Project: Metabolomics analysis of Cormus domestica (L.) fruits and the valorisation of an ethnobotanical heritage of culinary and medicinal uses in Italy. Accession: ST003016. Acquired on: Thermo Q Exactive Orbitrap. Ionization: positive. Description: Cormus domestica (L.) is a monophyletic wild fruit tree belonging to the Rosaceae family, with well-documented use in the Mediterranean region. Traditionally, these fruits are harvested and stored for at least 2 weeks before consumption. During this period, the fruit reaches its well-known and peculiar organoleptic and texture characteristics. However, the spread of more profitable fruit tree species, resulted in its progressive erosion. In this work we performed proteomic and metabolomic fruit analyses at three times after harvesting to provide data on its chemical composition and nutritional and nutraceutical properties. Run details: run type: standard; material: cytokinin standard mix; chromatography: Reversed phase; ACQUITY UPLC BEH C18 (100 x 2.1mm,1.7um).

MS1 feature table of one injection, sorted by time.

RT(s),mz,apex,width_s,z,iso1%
655,408.3081,1.2e6,2,-,-
655,228.1956,7.4e5,2,-,-
655,349.2710,6.4e5,5,-,-
655,250.1776,4.0e5,1,-,-
655,155.1062,2.9e5,1,-,-
655,406.2525,1.1e6,2,1,33
655,480.5497,5.7e5,3,-,-
655,185.0417,3.1e5,68,-,-
655,465.3548,2.9e5,4,-,-
655,315.1777,2.7e5,10,-,-
656,162.9915,1.2e6,9,-,-
656,316.8838,4.2e5,46,-,-
656,245.0505,2.6e5,7,-,-
656,149.0061,8.3e5,7,-,-
656,149.0182,4.9e5,3,-,-
656,449.3594,3.2e5,14,-,-
656,141.0022,3.0e5,31,-,-
656,354.2694,2.6e5,2,-,-
656,149.0229,1.2e6,2,-,-
656,149.0060,7.4e5,10,-,-
656,297.1671,3.3e5,44,-,-
656,315.2292,3.3e5,2,-,-
656,131.0013,3.1e5,12,-,-
657,255.1199,3.3e5,65,-,-
657,289.1772,2.8e5,9,-,-
657,155.1063,2.7e5,2,-,-
657,409.2554,3.7e5,2,-,-
657,157.0468,3.6e5,55,-,-
657,138.9892,3.5e5,149,-,-
657,94.0650,3.2e5,5,-,-
657,88.9526,2.7e5,7,-,-
657,707.1681,2.7e5,1,-,-
657,211.1298,2.6e5,3,-,-
657,295.2627,2.6e5,6,-,-
657,441.2969,4.3e5,22,-,-
657,436.3781,1.3e6,4,1,37
657,174.0608,3.8e5,84,-,-
657,91.9798,3.1e5,11,-,-
658,429.2761,1.6e6,4,1,29
658,408.3467,1.6e6,4,1,22
